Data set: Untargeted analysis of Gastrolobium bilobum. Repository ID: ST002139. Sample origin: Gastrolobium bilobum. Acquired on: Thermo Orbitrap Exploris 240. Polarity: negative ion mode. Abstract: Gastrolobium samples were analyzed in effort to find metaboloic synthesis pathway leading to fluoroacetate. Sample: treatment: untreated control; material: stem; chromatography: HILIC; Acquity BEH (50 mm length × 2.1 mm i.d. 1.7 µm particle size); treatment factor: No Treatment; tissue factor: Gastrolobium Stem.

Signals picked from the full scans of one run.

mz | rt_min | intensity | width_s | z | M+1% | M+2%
175.0612 | 0.33 | 9.1e5 | 2 | 1 | 9 | -
187.9418 | 0.33 | 9.0e5 | 4 | - | - | -
157.0506 | 0.33 | 6.1e5 | 1 | 1 | 9 | -
61.9884 | 0.33 | 8.6e6 | 1 | - | - | -
112.9856 | 0.33 | 5.2e6 | 2 | - | - | -
159.0663 | 0.33 | 2.9e6 | 1 | 1 | 7 | 1
173.0819 | 0.33 | 1.0e6 | 1 | 1 | 10 | -
182.9886 | 0.35 | 9.4e5 | 11 | 1 | 4 | -
91.0036 | 0.35 | 4.2e7 | 1 | - | - | -
112.9856 | 0.36 | 3.5e6 | 4 | - | - | -
92.0070 | 0.37 | 9.5e5 | 1 | - | - | -
61.9883 | 0.37 | 3.0e6 | 0 | - | - | -
145.0506 | 0.37 | 1.2e6 | 2 | - | - | -
91.0036 | 0.38 | 4.2e7 | 2 | - | - | -
61.9884 | 0.38 | 3.2e6 | 1 | - | - | -
115.0037 | 0.39 | 9.8e5 | 2 | - | - | -
91.0036 | 0.39 | 4.2e7 | 1 | 1 | 2 | -
187.8610 | 0.39 | 2.3e6 | 3 | - | - | -
189.8581 | 0.39 | 1.6e6 | 3 | - | - | -
214.8800 | 0.40 | 7.0e6 | 1 | 1 | 3 | 32
61.9884 | 0.41 | 1.6e7 | 1 | - | - | -
61.9883 | 0.41 | 4.1e7 | 1 | - | - | -
241.8989 | 0.42 | 5.5e7 | 7 | - | - | -
239.9037 | 0.42 | 3.5e6 | 7 | - | - | -
146.9660 | 0.42 | 5.2e6 | 2 | - | - | -
61.9883 | 0.42 | 6.3e7 | 1 | 1 | 0 | 1
195.9060 | 0.42 | 2.4e6 | 7 | - | - | -
61.9883 | 0.42 | 7.0e7 | 1 | 1 | 0 | 1
165.0193 | 0.43 | 1.0e6 | 2 | 1 | 14 | -
315.9304 | 0.43 | 1.4e6 | 6 | - | - | -
250.8917 | 0.43 | 1.1e6 | 7 | - | - | -
303.8868 | 0.43 | 7.0e5 | 6 | - | - | -
248.8936 | 0.43 | 2.4e6 | 7 | - | - | -
61.9884 | 0.43 | 6.7e7 | 1 | - | - | -
245.8948 | 0.43 | 8.5e6 | 7 | - | - | -
240.9021 | 0.43 | 8.5e6 | 7 | - | - | -
213.9166 | 0.44 | 1.1e6 | 7 | - | - | -
91.0036 | 0.44 | 4.3e7 | 4 | - | - | -
336.8791 | 0.44 | 3.0e6 | 6 | - | - | -
124.9840 | 0.44 | 2.5e6 | 3 | - | - | -
248.9218 | 0.44 | 1.4e6 | 7 | - | - | -
247.8922 | 0.44 | 1.2e6 | 7 | - | - | -
183.0371 | 0.44 | 7.3e5 | 7 | - | - | -
243.8993 | 0.45 | 2.2e7 | 7 | - | - | -
242.8994 | 0.45 | 1.1e6 | 7 | - | - | -
396.1512 | 0.45 | 1.1e6 | 2 | 1 | 22 | -
244.8969 | 0.45 | 9.2e5 | 7 | - | - | -
61.9883 | 0.45 | 6.0e7 | 1 | - | - | -
92.0070 | 0.45 | 1.1e6 | 6 | - | - | -
231.9431 | 0.45 | 6.1e5 | 7 | - | - | -
100.9336 | 0.46 | 7.7e5 | 7 | - | - | -
112.9856 | 0.46 | 1.4e6 | 1 | - | - | -
162.9399 | 0.46 | 1.2e6 | 7 | - | - | -
124.9840 | 0.47 | 2.2e6 | 1 | - | - | -
91.0037 | 0.47 | 3.9e7 | 1 | - | - | -
61.9883 | 0.47 | 5.6e7 | 1 | - | - | -
450.1983 | 0.48 | 7.1e5 | 2 | 1 | 24 | -
161.9136 | 0.48 | 2.9e6 | 6 | - | - | -
193.0904 | 0.48 | 8.1e5 | 2 | 1 | 8 | -
282.9022 | 0.49 | 7.2e5 | 6 | - | - | -
61.9883 | 0.49 | 5.9e7 | 2 | - | - | -
265.9120 | 0.50 | 1.7e6 | 6 | - | - | -
100.9336 | 0.50 | 8.6e5 | 1 | - | - | -
124.9840 | 0.50 | 2.1e6 | 2 | - | - | -
420.0785 | 0.50 | 1.4e6 | 2 | 1 | 16 | 4
61.9884 | 0.50 | 5.2e7 | 1 | - | - | -
100.9336 | 0.50 | 9.0e5 | 1 | - | - | -
309.8601 | 0.51 | 6.4e5 | 7 | - | - | -
112.9856 | 0.52 | 1.9e6 | 1 | - | - | -
91.0036 | 0.52 | 4.4e7 | 2 | 1 | 2 | -
112.9856 | 0.53 | 2.4e6 | 1 | - | - | -
144.9235 | 0.53 | 1.1e6 | 25 | - | - | -
448.1825 | 0.55 | 1.7e6 | 2 | 1 | 19 | -
91.0036 | 0.56 | 4.0e7 | 2 | 1 | 2 | -
91.0036 | 0.57 | 4.0e7 | 3 | - | - | -
61.9884 | 0.57 | 3.9e6 | 1 | - | - | -
187.8610 | 0.57 | 1.3e6 | 18 | 1 | 4 | -
100.9336 | 0.57 | 9.1e5 | 2 | - | - | -
189.8581 | 0.58 | 8.9e5 | 16 | 1 | 4 | -
61.9884 | 0.59 | 4.5e6 | 1 | - | - | -
100.9336 | 0.59 | 9.2e5 | 1 | - | - | -
61.9884 | 0.60 | 4.0e6 | 1 | - | - | -
112.9856 | 0.60 | 3.4e6 | 4 | - | - | -
92.0070 | 0.60 | 9.4e5 | 1 | - | - | -
61.9884 | 0.61 | 3.8e6 | 3 | - | - | -
112.9856 | 0.62 | 3.3e6 | 2 | - | - | -
91.0036 | 0.62 | 4.0e7 | 1 | 1 | 2 | -
92.0070 | 0.63 | 9.2e5 | 2 | - | - | -
112.9856 | 0.64 | 3.3e6 | 1 | - | - | -
100.9336 | 0.65 | 8.8e5 | 3 | - | - | -
112.9856 | 0.67 | 3.2e6 | 1 | - | - | -
91.0036 | 0.68 | 4.0e7 | 4 | 1 | 2 | -
100.9336 | 0.69 | 8.8e5 | 6 | - | - | -
112.9856 | 0.70 | 3.3e6 | 3 | - | - | -
61.9884 | 0.70 | 2.8e6 | 2 | - | - | -
92.0069 | 0.71 | 8.8e5 | 1 | - | - | -
61.9884 | 0.73 | 2.7e6 | 1 | - | - | -
92.0070 | 0.73 | 9.1e5 | 3 | - | - | -
232.9313 | 0.73 | 6.2e5 | 25 | - | - | -
448.1825 | 0.73 | 7.8e5 | 3 | 1 | 23 | -
187.0612 | 0.74 | 1.6e6 | 2 | - | - | -
91.0036 | 0.74 | 4.0e7 | 4 | 1 | 0 | -
231.9316 | 0.75 | 5.3e6 | 26 | - | - | -
112.9856 | 0.75 | 3.3e6 | 3 | - | - | -
61.9884 | 0.76 | 3.0e6 | 2 | - | - | -
91.0036 | 0.77 | 3.9e7 | 4 | - | - | -
92.0069 | 0.78 | 9.3e5 | 1 | - | - | -
100.9336 | 0.80 | 7.9e5 | 2 | - | - | -
61.9884 | 0.80 | 2.7e6 | 0 | - | - | -
61.9884 | 0.81 | 2.7e6 | 0 | - | - | -
112.9856 | 0.81 | 3.5e6 | 9 | - | - | -
91.0036 | 0.84 | 3.9e7 | 1 | 1 | 2 | 1
100.9336 | 0.84 | 7.9e5 | 1 | - | - | -
61.9884 | 0.84 | 3.0e6 | 4 | - | - | -
197.0428 | 0.85 | 2.0e6 | 7 | - | - | -
248.0401 | 0.85 | 2.0e6 | 7 | 1 | 7 | -
134.0472 | 0.86 | 2.3e6 | 7 | - | - | -
298.0369 | 0.87 | 6.2e5 | 7 | - | - | -
61.9884 | 0.89 | 2.5e6 | 5 | - | - | -
91.0036 | 0.89 | 3.9e7 | 1 | 1 | 0 | -
189.0405 | 0.89 | 4.3e6 | 3 | 1 | 7 | -
157.0142 | 0.90 | 8.7e5 | 3 | 1 | 7 | -
92.0069 | 0.90 | 9.0e5 | 1 | - | - | -
100.9336 | 0.91 | 7.7e5 | 1 | - | - | -
100.9336 | 0.92 | 7.9e5 | 2 | - | - | -
337.0696 | 0.93 | 9.6e5 | 4 | - | - | -
144.9234 | 0.93 | 8.7e5 | 1 | - | - | -
91.0036 | 0.93 | 4.0e7 | 3 | 1 | 2 | -
347.0984 | 0.93 | 3.6e6 | 4 | - | - | -
364.0886 | 0.93 | 3.2e6 | 4 | 1 | 15 | 3
112.9856 | 0.93 | 3.3e6 | 1 | - | - | -
348.1019 | 0.94 | 6.1e5 | 4 | - | - | -
99.0087 | 0.94 | 7.3e5 | 1 | - | - | -
144.9235 | 0.96 | 9.4e5 | 8 | - | - | -
99.0087 | 0.96 | 1.7e6 | 1 | - | - | -
100.9336 | 0.96 | 7.1e5 | 2 | - | - | -
111.0087 | 0.97 | 7.1e5 | 1 | - | - | -
61.9884 | 0.97 | 1.4e6 | 1 | - | - | -
99.0087 | 0.97 | 2.7e6 | 1 | - | - | -
61.9884 | 0.98 | 1.6e6 | 1 | - | - | -
218.1034 | 0.98 | 1.7e6 | 3 | 1 | 12 | -
410.1305 | 0.99 | 1.7e6 | 3 | 1 | 17 | -
392.1200 | 0.99 | 6.9e5 | 3 | - | - | -
99.0087 | 0.99 | 4.2e6 | 1 | - | - | -
91.0036 | 1.02 | 4.3e7 | 4 | - | - | -
111.0087 | 1.02 | 2.0e6 | 2 | - | - | -
400.9449 | 1.03 | 6.2e5 | 5 | - | - | -
227.9998 | 1.03 | 2.3e6 | 6 | - | - | -
290.9448 | 1.03 | 8.8e5 | 6 | - | - | -
272.9438 | 1.04 | 1.2e7 | 4 | 1 | 8 | -
229.9969 | 1.04 | 9.2e5 | 6 | - | - | -
256.0196 | 1.04 | 1.1e6 | 6 | - | - | -
270.9459 | 1.04 | 1.3e7 | 4 | 1 | 7 | -
240.9966 | 1.05 | 8.4e5 | 6 | - | - | -
254.0153 | 1.05 | 4.5e7 | 6 | 1 | 8 | -
226.9964 | 1.05 | 3.3e7 | 6 | - | - | -
228.9935 | 1.05 | 1.4e7 | 6 | - | - | -
111.0088 | 1.05 | 2.4e6 | 3 | - | - | -
61.9884 | 1.05 | 2.2e6 | 5 | - | - | -
99.0087 | 1.05 | 6.7e6 | 7 | - | - | -
355.0095 | 1.05 | 2.8e6 | 8 | - | - | -
91.0036 | 1.06 | 4.4e7 | 4 | - | - | -
236.0048 | 1.06 | 5.0e6 | 6 | 1 | 7 | 3
191.0197 | 1.06 | 2.6e6 | 6 | - | - | -
305.0126 | 1.06 | 1.3e7 | 8 | 1 | 9 | -
383.0468 | 1.07 | 1.0e7 | 4 | 1 | 14 | 3
208.9858 | 1.07 | 2.0e6 | 4 | 1 | 7 | 33
365.0361 | 1.07 | 1.7e7 | 4 | 1 | 14 | 3
129.0193 | 1.07 | 3.7e6 | 8 | 1 | 7 | 2
112.9856 | 1.07 | 3.3e6 | 10 | - | - | -
175.0248 | 1.07 | 1.0e6 | 2 | - | - | -
347.0256 | 1.07 | 1.7e7 | 2 | 1 | 14 | 3
287.0021 | 1.07 | 2.4e6 | 2 | 1 | 9 | 3
173.0091 | 1.08 | 2.0e7 | 6 | 1 | 7 | 1
237.0252 | 1.08 | 7.1e6 | 8 | - | - | -
85.0295 | 1.09 | 9.7e5 | 7 | - | - | -
219.0146 | 1.09 | 6.1e6 | 6 | 1 | 7 | 2
142.9986 | 1.09 | 3.4e6 | 4 | 1 | 6 | 1
312.0950 | 1.09 | 2.6e6 | 5 | - | - | -
194.1034 | 1.09 | 8.6e6 | 2 | 1 | 9 | 1
223.0460 | 1.10 | 1.1e6 | 3 | - | - | -
91.0036 | 1.10 | 4.2e7 | 4 | 1 | 3 | -
112.9879 | 1.12 | 6.3e5 | 1 | - | - | -
61.9884 | 1.12 | 1.4e6 | 1 | - | - | -
208.9858 | 1.12 | 8.8e5 | 2 | 1 | 8 | -
92.0069 | 1.13 | 9.4e5 | 1 | - | - | -
236.0048 | 1.13 | 2.4e6 | 5 | 1 | 7 | 3
61.9884 | 1.13 | 1.7e6 | 0 | - | - | -
305.0126 | 1.13 | 7.4e6 | 5 | 1 | 9 | 2
226.9964 | 1.13 | 6.5e6 | 4 | 1 | 7 | -
355.0095 | 1.13 | 1.4e6 | 5 | - | - | -
254.0154 | 1.14 | 1.7e7 | 6 | - | - | -
255.0189 | 1.14 | 1.2e6 | 5 | - | - | -
92.0069 | 1.16 | 1.0e6 | 3 | - | - | -
243.0623 | 1.16 | 2.4e6 | 4 | - | - | -
306.0579 | 1.16 | 1.1e7 | 3 | 1 | 10 | 2
289.0678 | 1.16 | 3.1e6 | 4 | - | - | -
279.0390 | 1.16 | 1.6e6 | 3 | 1 | 10 | 32
357.0552 | 1.17 | 1.9e6 | 3 | 1 | 16 | -
92.0069 | 1.18 | 9.7e5 | 1 | - | - | -
112.9856 | 1.19 | 3.7e6 | 5 | - | - | -
61.9884 | 1.19 | 3.4e6 | 5 | - | - | -
146.9660 | 1.20 | 8.6e5 | 3 | - | - | -
146.9660 | 1.21 | 8.8e5 | 2 | - | - | -
241.8990 | 1.21 | 1.4e6 | 4 | - | - | -
214.8800 | 1.22 | 3.6e6 | 6 | 1 | 3 | 32
91.0036 | 1.22 | 4.2e7 | 2 | - | - | -
478.1567 | 1.23 | 7.1e5 | 2 | 1 | 19 | 6
378.1040 | 1.23 | 6.6e5 | 3 | 1 | 18 | -
361.1141 | 1.23 | 6.5e5 | 4 | 1 | 18 | -
146.9386 | 1.24 | 7.7e5 | 29 | - | - | -
61.9884 | 1.24 | 3.6e6 | 4 | - | - | -
190.9284 | 1.24 | 1.9e6 | 33 | 1 | 4 | 8
112.9856 | 1.25 | 3.9e6 | 4 | - | - | -
61.9884 | 1.26 | 3.9e6 | 2 | - | - | -
92.0069 | 1.27 | 1.0e6 | 2 | - | - | -
117.0193 | 1.27 | 1.1e6 | 1 | - | - | -
91.0036 | 1.28 | 4.4e7 | 4 | - | - | -
117.0193 | 1.28 | 4.2e6 | 1 | - | - | -
292.0675 | 1.29 | 1.5e6 | 2 | 1 | 13 | -
309.0575 | 1.29 | 9.4e6 | 2 | 1 | 11 | 2
282.0386 | 1.29 | 1.1e6 | 2 | 1 | 11 | 32
92.0069 | 1.29 | 1.1e6 | 1 | - | - | -
360.0549 | 1.29 | 1.3e6 | 2 | 1 | 14 | -
364.0887 | 1.29 | 1.9e6 | 1 | 1 | 15 | 3
309.0465 | 1.30 | 2.0e6 | 2 | 1 | 13 | 3
117.0193 | 1.30 | 8.7e6 | 1 | 1 | 4 | 1
92.0070 | 1.30 | 1.0e6 | 1 | - | - | -
112.9856 | 1.30 | 3.6e6 | 3 | - | - | -
103.0037 | 1.31 | 1.5e6 | 1 | - | - | -
103.0037 | 1.32 | 1.6e6 | 1 | 1 | 4 | -
91.0036 | 1.33 | 4.5e7 | 1 | 1 | 2 | 1
112.9856 | 1.33 | 3.7e6 | 2 | - | - | -
103.0037 | 1.33 | 1.2e6 | 2 | - | - | -
61.9884 | 1.34 | 3.4e6 | 4 | - | - | -
464.1409 | 1.34 | 6.6e5 | 1 | 1 | 22 | -
112.9856 | 1.35 | 3.7e6 | 1 | - | - | -
92.0070 | 1.36 | 1.1e6 | 1 | - | - | -
189.8581 | 1.36 | 3.0e6 | 16 | 1 | 3 | -
187.8610 | 1.36 | 4.5e6 | 16 | - | - | -
92.0070 | 1.37 | 1.2e6 | 1 | - | - | -
197.8898 | 1.37 | 7.2e5 | 3 | - | - | -
91.0036 | 1.37 | 4.7e7 | 2 | - | - | -
87.0087 | 1.38 | 3.1e6 | 2 | 1 | 4 | -
475.1821 | 1.38 | 1.0e6 | 1 | 1 | 23 | 4
492.1723 | 1.38 | 7.6e5 | 1 | 1 | 24 | 6
279.0358 | 1.38 | 7.4e5 | 2 | 1 | 11 | -
92.0069 | 1.39 | 1.1e6 | 1 | - | - | -
91.0036 | 1.42 | 4.9e7 | 1 | - | - | -
61.9884 | 1.43 | 4.2e6 | 1 | - | - | -
160.8420 | 1.43 | 2.3e6 | 8 | - | - | -
162.8391 | 1.43 | 2.3e6 | 9 | 1 | 3 | 35
91.0036 | 1.45 | 4.8e7 | 3 | - | - | -
61.9884 | 1.46 | 3.9e6 | 2 | - | - | -
61.9884 | 1.46 | 3.4e6 | 1 | - | - | -
92.0070 | 1.46 | 1.2e6 | 1 | - | - | -
623.1616 | 1.48 | 2.5e6 | 1 | 1 | 29 | 7
686.1572 | 1.48 | 6.9e5 | 1 | 1 | 33 | 9
91.0036 | 1.49 | 4.8e7 | 1 | 1 | 2 | -
387.1662 | 1.50 | 6.7e5 | 1 | 1 | 19 | -
61.9884 | 1.50 | 4.0e6 | 1 | - | - | -
92.0070 | 1.50 | 1.2e6 | 2 | - | - | -
112.9856 | 1.50 | 5.2e6 | 8 | - | - | -
91.0036 | 1.51 | 4.9e7 | 2 | - | - | -
61.9884 | 1.52 | 4.1e6 | 1 | - | - | -
92.0070 | 1.52 | 1.1e6 | 1 | - | - | -
91.0037 | 1.53 | 4.6e7 | 1 | - | - | -
61.9884 | 1.53 | 4.1e6 | 1 | - | - | -
401.1090 | 1.54 | 7.0e5 | 1 | 1 | 23 | -
91.0036 | 1.55 | 4.9e7 | 2 | - | - | -
112.9856 | 1.56 | 5.1e6 | 1 | - | - | -
61.9884 | 1.56 | 4.1e6 | 1 | - | - | -
92.0070 | 1.56 | 1.2e6 | 2 | - | - | -
112.9856 | 1.58 | 5.2e6 | 1 | - | - | -
61.9884 | 1.58 | 4.1e6 | 2 | - | - | -
112.9856 | 1.59 | 5.1e6 | 1 | - | - | -
331.0672 | 1.60 | 6.6e6 | 1 | 1 | 14 | 3
187.0379 | 1.61 | 6.7e5 | 1 | - | - | -
92.0070 | 1.62 | 1.3e6 | 3 | - | - | -
250.0721 | 1.62 | 1.2e6 | 1 | 1 | 12 | -
112.9856 | 1.62 | 5.9e6 | 2 | - | - | -
61.9884 | 1.62 | 3.8e6 | 1 | - | - | -
469.1118 | 1.62 | 7.7e5 | 1 | 1 | 21 | 33
496.1309 | 1.62 | 6.4e5 | 1 | 1 | 19 | -
187.9418 | 1.62 | 1.6e6 | 7 | - | - | -
232.9313 | 1.62 | 1.5e6 | 6 | 1 | 20 | -
229.9372 | 1.62 | 7.7e5 | 7 | - | - | -
231.9316 | 1.63 | 1.4e7 | 7 | - | - | -
134.8653 | 1.63 | 2.8e6 | 10 | - | - | -
136.8630 | 1.63 | 1.2e6 | 10 | - | - | -
362.9698 | 1.63 | 6.3e5 | 18 | - | - | -
89.0244 | 1.63 | 6.3e5 | 10 | - | - | -
132.8679 | 1.63 | 3.6e6 | 10 | - | - | -
182.9886 | 1.64 | 1.0e7 | 34 | 1 | 4 | -
187.8610 | 1.64 | 6.4e6 | 6 | 1 | 2 | 64
191.8551 | 1.64 | 6.6e5 | 6 | - | - | -
170.8708 | 1.64 | 6.6e5 | 8 | - | - | -
160.8421 | 1.64 | 2.4e7 | 3 | - | - | -
162.8391 | 1.64 | 2.3e7 | 3 | 1 | 3 | 35
91.0036 | 1.64 | 5.4e7 | 7 | 1 | 2 | -
299.8661 | 1.64 | 2.0e6 | 1 | 1 | 8 | -
261.8925 | 1.64 | 1.6e6 | 1 | - | - | -
263.8895 | 1.64 | 1.0e6 | 3 | - | - | -
265.8510 | 1.64 | 7.0e5 | 1 | - | - | -
267.8478 | 1.64 | 6.1e5 | 1 | - | - | -
445.6750 | 1.65 | 6.2e5 | 1 | - | - | -
441.6813 | 1.65 | 3.3e6 | 1 | - | - | -
439.6844 | 1.65 | 2.9e6 | 1 | - | - | -
443.6783 | 1.65 | 1.9e6 | 1 | - | - | -
179.8405 | 1.65 | 1.5e6 | 1 | - | - | -
437.6875 | 1.65 | 1.5e6 | 1 | - | - | -
181.8375 | 1.65 | 1.2e6 | 1 | - | - | -
215.8686 | 1.65 | 6.3e5 | 1 | - | - | -
207.8368 | 1.65 | 8.8e6 | 1 | - | - | -
205.8397 | 1.65 | 8.5e6 | 1 | - | - | -
209.8339 | 1.65 | 2.6e6 | 1 | - | - | -
411.6532 | 1.65 | 7.2e5 | 1 | - | - | -
80.9748 | 1.66 | 3.1e6 | 1 | - | - | -
197.8080 | 1.66 | 3.1e8 | 2 | 1 | 2 | 47
195.8110 | 1.66 | 2.5e8 | 2 | 1 | 2 | 1
193.8156 | 1.66 | 1.4e7 | 2 | - | - | -
172.8424 | 1.66 | 4.2e6 | 1 | - | - | -
153.8686 | 1.66 | 3.6e6 | 1 | - | - | -
203.7991 | 1.66 | 2.8e6 | 2 | - | - | -
157.8628 | 1.66 | 6.2e5 | 1 | - | - | -
261.8131 | 1.66 | 3.1e6 | 1 | - | - | -
158.8467 | 1.66 | 1.4e6 | 3 | - | - | -
285.8141 | 1.66 | 9.6e5 | 1 | - | - | -
161.8426 | 1.66 | 6.5e5 | 3 | - | - | -
255.8223 | 1.66 | 7.7e7 | 2 | - | - | -
257.8192 | 1.66 | 7.3e7 | 2 | - | - | -
259.8162 | 1.66 | 2.5e7 | 2 | - | - | -
202.0788 | 1.66 | 9.9e6 | 2 | - | - | -
256.8220 | 1.66 | 5.5e6 | 1 | - | - | -
258.8190 | 1.66 | 4.8e6 | 1 | - | - | -
253.8268 | 1.66 | 4.7e6 | 1 | - | - | -
80.9749 | 1.66 | 3.7e6 | 1 | - | - | -
219.8455 | 1.66 | 2.8e6 | 1 | - | - | -
155.8657 | 1.66 | 2.2e6 | 1 | - | - | -
82.9719 | 1.66 | 1.4e6 | 1 | - | - | -
166.8332 | 1.66 | 9.4e5 | 3 | - | - | -
283.8173 | 1.66 | 8.8e5 | 1 | - | - | -
301.8629 | 1.66 | 8.7e5 | 1 | - | - | -
201.8021 | 1.67 | 3.0e7 | 2 | 1 | 3 | -
174.8396 | 1.67 | 3.9e6 | 1 | - | - | -
260.8160 | 1.67 | 1.5e6 | 1 | - | - | -
176.8366 | 1.67 | 1.3e6 | 1 | - | - | -
232.8537 | 1.67 | 7.5e5 | 1 | - | - | -
200.8054 | 1.67 | 3.4e6 | 2 | - | - | -
199.7927 | 1.67 | 9.0e5 | 1 | - | - | -
227.0585 | 1.67 | 6.5e5 | 2 | - | - | -
108.9020 | 1.67 | 8.4e5 | 1 | - | - | -
203.0821 | 1.67 | 1.6e6 | 3 | - | - | -
112.9856 | 1.68 | 2.8e6 | 1 | - | - | -
134.8652 | 1.68 | 1.0e6 | 1 | - | - | -
132.8679 | 1.68 | 8.4e5 | 1 | - | - | -
93.0079 | 1.68 | 6.4e5 | 16 | - | - | -
91.0036 | 1.68 | 5.4e7 | 2 | 1 | 2 | -
128.9596 | 1.69 | 2.7e7 | 2 | 1 | 2 | 7
464.8050 | 1.69 | 6.1e5 | 2 | 1 | 9 | 36
296.8823 | 1.70 | 2.2e6 | 1 | 1 | 6 | 24
380.8438 | 1.70 | 1.2e6 | 2 | 1 | 6 | 30
212.9209 | 1.70 | 1.1e6 | 1 | 1 | 5 | 18
112.9856 | 1.70 | 1.9e6 | 1 | - | - | -
92.0069 | 1.71 | 1.1e6 | 1 | - | - | -
479.1406 | 1.71 | 6.5e5 | 1 | 1 | 19 | 7
112.9856 | 1.72 | 4.0e6 | 1 | - | - | -
378.2035 | 1.72 | 1.5e6 | 1 | 1 | 24 | 3
91.0036 | 1.72 | 5.0e7 | 1 | - | - | -
132.8679 | 1.73 | 2.9e6 | 11 | - | - | -
136.8630 | 1.73 | 1.0e6 | 11 | - | - | -
89.0244 | 1.73 | 7.2e5 | 2 | - | - | -
134.8653 | 1.74 | 2.6e6 | 11 | - | - | -
216.0877 | 1.74 | 2.8e6 | 1 | 1 | 9 | -
112.9856 | 1.74 | 6.4e6 | 3 | - | - | -
61.9884 | 1.75 | 1.3e6 | 3 | - | - | -
128.9596 | 1.76 | 9.3e5 | 2 | - | - | -
91.0036 | 1.76 | 5.3e7 | 3 | - | - | -
341.0878 | 1.77 | 6.3e5 | 1 | 1 | 17 | -
92.0069 | 1.77 | 1.1e6 | 1 | - | - | -
89.0244 | 1.77 | 7.3e5 | 1 | - | - | -
61.9884 | 1.78 | 2.2e6 | 1 | - | - | -
92.0069 | 1.79 | 1.2e6 | 2 | - | - | -
91.0057 | 1.79 | 1.0e6 | 1 | - | - | -
89.0244 | 1.80 | 7.8e5 | 1 | - | - | -
112.9856 | 1.80 | 8.1e6 | 2 | - | - | -
190.9284 | 1.80 | 1.1e6 | 11 | - | - | -
256.0594 | 1.81 | 1.3e6 | 1 | 1 | 9 | 32
266.0882 | 1.81 | 8.5e5 | 1 | 1 | 10 | -
283.0783 | 1.81 | 7.1e5 | 1 | 1 | 10 | -
413.1090 | 1.81 | 4.5e6 | 1 | 1 | 20 | 5
112.9856 | 1.82 | 9.2e6 | 1 | - | - | -
89.0244 | 1.82 | 8.6e5 | 1 | - | - | -
61.9884 | 1.82 | 2.5e6 | 2 | - | - | -
91.0036 | 1.83 | 5.2e7 | 4 | 1 | 2 | -
118.9926 | 1.83 | 6.7e5 | 4 | - | - | -
61.9884 | 1.83 | 2.5e6 | 2 | - | - | -
89.0244 | 1.84 | 1.1e6 | 1 | - | - | -
91.0036 | 1.84 | 5.1e7 | 1 | 1 | 3 | -
207.0662 | 1.85 | 6.0e5 | 1 | 1 | 13 | -
